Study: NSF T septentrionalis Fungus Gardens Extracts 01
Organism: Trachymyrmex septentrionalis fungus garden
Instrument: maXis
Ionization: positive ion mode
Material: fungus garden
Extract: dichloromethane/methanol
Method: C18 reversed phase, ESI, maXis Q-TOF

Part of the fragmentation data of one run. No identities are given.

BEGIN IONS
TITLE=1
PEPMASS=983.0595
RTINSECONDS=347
296.0658 152
406.7404 159
416.6769 121
458.7565 115
558.6931 113
565.2271 142
574.9251 136
674.9546 150
680.9375 113
682.0534 117
688.6888 192
746.7233 121
755.0681 111
781.1144 140
798.9366 150
877.1866 113
921.9993 999
923.0154 380
END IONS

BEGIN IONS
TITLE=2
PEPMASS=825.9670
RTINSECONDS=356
257.1439 125
269.0391 220
271.1695 139
337.1024 201
378.0313 141
392.8499 129
416.9678 122
427.2208 137
429.1498 122
469.5739 158
490.8403 192
536.7919 134
568.1277 122
574.2775 134
659.9506 113
720.3053 124
774.9731 144
825.9649 999
END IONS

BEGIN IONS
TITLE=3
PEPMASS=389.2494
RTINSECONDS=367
194.1159 60
214.1391 57
259.0212 72
288.8858 39
301.0294 48
325.1582 56
332.8769 34
333.0043 49
333.1401 41
335.8271 31
337.1298 133
351.1400 48
373.1762 48
383.4090 27
387.1457 83
387.1878 54
389.2509 999
END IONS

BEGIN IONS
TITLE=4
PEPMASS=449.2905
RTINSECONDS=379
199.1245 122
203.1399 49
225.1006 259
242.1286 546
243.1302 46
268.1063 380
269.1299 73
285.1354 44
297.1904 85
324.2058 883
325.2081 137
350.1841 999
351.0228 44
351.1895 133
353.2477 518
367.2190 168
445.1948 44
446.3141 157
END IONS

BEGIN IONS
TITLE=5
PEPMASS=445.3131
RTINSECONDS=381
251.1354 26
269.0671 35
294.9123 28
309.1704 28
311.0752 51
317.1709 24
331.2178 31
347.1003 33
359.2358 27
362.1945 36
363.2031 40
373.1726 47
383.0412 35
383.1460 35
385.3237 45
402.9239 30
406.9713 31
445.3140 999
END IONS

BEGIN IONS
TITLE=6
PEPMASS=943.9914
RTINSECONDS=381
188.9102 55
221.9825 70
257.1243 101
389.9322 53
399.1657 65
422.2698 66
423.0260 64
427.0151 65
478.1848 56
480.4812 67
592.0217 65
609.2241 55
639.7991 66
676.9060 72
726.9771 63
730.4342 73
768.4325 74
943.9893 999
END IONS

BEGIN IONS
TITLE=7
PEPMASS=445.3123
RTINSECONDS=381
231.9851 78
256.9460 62
277.8421 66
282.1385 117
286.1136 67
295.1012 72
321.0359 46
322.7490 85
328.8980 103
362.1881 54
372.1399 59
405.3140 46
411.1566 47
445.3160 999
END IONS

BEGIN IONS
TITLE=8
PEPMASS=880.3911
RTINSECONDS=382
210.1295 116
315.2244 95
321.0027 113
383.2263 92
436.2178 92
486.1554 111
565.7333 95
632.2061 103
647.0327 117
671.1464 117
671.6281 103
710.5066 99
738.4232 108
754.4410 112
813.0417 94
820.3680 281
821.3646 108
880.3961 999
END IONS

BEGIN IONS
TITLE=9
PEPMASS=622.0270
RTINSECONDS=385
202.1069 769
204.8329 666
210.8912 674
237.1494 555
261.0999 999
290.0974 555
301.1700 571
310.0612 730
338.1104 642
349.2056 627
364.8765 587
384.0303 611
409.1703 555
458.2168 666
499.0659 611
542.1264 563
564.2538 555
582.1336 650
END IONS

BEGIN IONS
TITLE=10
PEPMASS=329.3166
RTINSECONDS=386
179.1125 62
202.1424 60
210.8471 68
216.9027 68
268.2617 999
268.8322 107
269.2636 104
270.2639 61
270.2834 96
271.1287 78
295.2022 81
314.2095 113
314.9721 58
324.2184 66
END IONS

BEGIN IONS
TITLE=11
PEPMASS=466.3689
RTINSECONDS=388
191.1419 77
194.9418 66
195.0108 97
197.0951 127
272.9403 71
304.2170 55
367.2592 999
368.2661 155
369.2638 68
370.7426 54
405.1904 80
449.1122 67
455.2333 76
464.2978 69
END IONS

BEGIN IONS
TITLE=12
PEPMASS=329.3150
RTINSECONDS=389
194.0227 96
211.2090 66
234.9320 102
252.9564 57
268.1160 77
268.2622 999
268.3279 51
269.2638 133
310.3167 78
310.9699 89
323.2278 54
326.0290 97
END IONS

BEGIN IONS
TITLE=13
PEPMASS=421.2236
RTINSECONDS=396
191.1078 130
197.1203 113
216.9765 146
261.1741 128
273.1819 113
274.0786 142
283.2588 174
293.2006 126
300.3188 178
306.9940 118
311.1205 115
317.1844 259
329.1323 128
339.1633 111
341.2656 999
342.2692 120
363.1624 115
419.2765 158
END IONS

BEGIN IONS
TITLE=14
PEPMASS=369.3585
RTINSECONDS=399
289.2054 47
309.3256 105
310.3098 999
311.3177 230
352.3301 363
353.3297 74
369.3553 366
END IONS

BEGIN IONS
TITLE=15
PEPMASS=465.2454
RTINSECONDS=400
186.0379 23
209.9296 33
216.0552 30
227.1458 68
230.8986 40
248.8691 63
283.0365 81
286.9657 76
334.9249 78
356.7472 60
356.9450 57
357.1378 36
385.2879 527
386.2992 86
398.1811 37
461.7271 30
462.4136 46
465.2457 999
END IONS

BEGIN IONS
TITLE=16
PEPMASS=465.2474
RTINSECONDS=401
260.7986 91
300.9046 81
317.1397 106
318.1828 87
319.2271 85
327.2811 86
363.1260 94
372.0364 99
381.1815 94
385.2914 878
386.3040 110
387.2907 100
387.3258 100
405.2291 93
434.9041 81
446.2379 79
446.9962 83
465.2477 999
END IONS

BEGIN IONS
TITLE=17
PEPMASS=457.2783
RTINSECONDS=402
186.8257 38
225.0238 22
247.1855 25
263.0494 23
289.9583 38
290.9301 43
302.2176 27
331.0326 48
363.2343 52
376.1752 44
377.2638 34
394.0004 42
397.3830 29
402.7879 35
419.1766 40
457.2753 999
END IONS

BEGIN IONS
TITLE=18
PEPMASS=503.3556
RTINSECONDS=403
253.1902 30
256.0460 28
271.1314 32
299.2713 43
334.9330 28
336.1237 20
339.2146 16
353.1784 29
366.3401 59
388.1683 34
426.9448 15
454.9475 72
455.2721 49
463.1473 24
485.1647 31
503.3559 999
END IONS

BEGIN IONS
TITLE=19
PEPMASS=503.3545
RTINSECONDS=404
202.0994 121
251.0318 80
277.1678 89
314.8725 44
317.8541 81
323.1855 74
331.2055 76
341.0378 134
341.2527 88
353.1817 70
433.9341 142
444.2498 78
448.2231 72
458.9926 85
463.1019 135
486.1114 83
503.3598 999
END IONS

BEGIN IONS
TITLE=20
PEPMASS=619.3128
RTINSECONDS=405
215.1802 79
281.0255 90
362.1566 71
364.9778 79
378.7386 71
406.4705 88
414.9771 72
425.2195 71
444.0148 78
495.1566 67
501.3850 74
504.0222 107
514.9937 98
526.3476 74
543.0052 68
596.3220 89
617.2056 183
619.3063 999
END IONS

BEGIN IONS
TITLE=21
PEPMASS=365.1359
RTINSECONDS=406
269.1341 117
296.8840 105
323.1449 86
327.2293 98
345.1855 81
350.3417 52
363.2592 93
365.1351 999
END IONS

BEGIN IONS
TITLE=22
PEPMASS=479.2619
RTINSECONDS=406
201.0165 42
222.9783 85
229.1956 47
233.1370 58
245.1372 69
250.9536 47
262.9816 54
302.0581 49
333.1527 55
365.1371 76
381.1017 40
382.0938 36
386.7336 41
397.1544 52
415.9475 51
425.3434 35
443.1886 57
479.2608 999
END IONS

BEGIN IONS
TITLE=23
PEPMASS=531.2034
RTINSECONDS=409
285.0993 80
286.1000 49
303.1147 138
324.2370 41
370.2382 39
413.1485 243
414.1489 62
451.3299 79
495.2269 943
496.2299 315
531.2031 999
END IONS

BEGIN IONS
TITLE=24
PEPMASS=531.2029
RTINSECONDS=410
268.1678 52
285.0984 228
303.1121 145
304.1155 47
324.2363 50
395.1356 55
413.1453 304
431.1474 38
451.2094 37
451.3557 54
495.2242 869
496.2296 277
497.2245 53
531.2000 999
END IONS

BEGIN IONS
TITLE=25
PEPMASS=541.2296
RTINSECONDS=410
201.0788 48
285.0996 44
303.1099 89
305.1078 42
385.1462 46
386.1928 48
414.2215 51
479.2567 375
480.0869 41
480.2633 237
481.2700 125
489.1462 38
490.3252 39
495.2256 264
496.2343 46
539.1929 36
539.4142 38
541.2307 999
END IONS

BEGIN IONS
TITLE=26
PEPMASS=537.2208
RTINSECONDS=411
191.1382 107
251.0771 82
269.1839 123
273.0657 90
303.1126 80
308.1795 89
365.1396 85
389.0630 87
394.8105 120
409.2764 76
455.1530 101
473.2713 88
474.2715 107
479.2638 999
480.2628 345
481.2614 120
531.2227 88
534.2443 97
END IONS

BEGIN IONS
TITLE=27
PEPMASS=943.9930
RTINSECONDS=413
257.2427 112
339.2203 104
413.2060 119
427.0793 106
451.4900 104
481.1696 127
561.2894 118
583.1726 87
627.4630 101
628.0248 111
629.0803 112
654.0576 84
662.7085 102
717.7313 95
789.0977 90
860.4484 127
909.2004 87
943.9895 999
END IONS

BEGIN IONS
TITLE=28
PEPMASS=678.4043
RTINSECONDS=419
209.1115 73
255.2332 110
292.8978 88
336.9482 72
353.1724 999
354.1773 78
379.0116 69
395.0592 74
413.2649 89
464.7794 99
467.8353 71
485.1013 102
486.1326 130
633.1130 86
635.0049 69
675.4297 77
675.5287 75
676.4061 99
END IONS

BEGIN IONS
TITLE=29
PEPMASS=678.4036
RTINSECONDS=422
221.1380 103
306.1569 140
307.1550 91
337.2358 94
349.1515 111
353.1725 999
354.1678 117
355.1756 102
372.1806 105
391.2555 122
397.0516 98
407.1324 97
411.1798 92
458.2769 117
523.4703 107
539.3092 99
648.4335 92
665.3867 147
END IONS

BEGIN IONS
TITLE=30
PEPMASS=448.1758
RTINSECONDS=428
180.0677 83
212.1449 65
227.0992 62
232.0442 61
304.0257 78
309.1870 56
315.2320 75
325.2060 55
356.0931 49
357.1891 61
360.1442 49
404.1853 999
405.1913 152
406.1867 65
418.5020 50
419.1935 65
445.1072 63
448.1735 273
END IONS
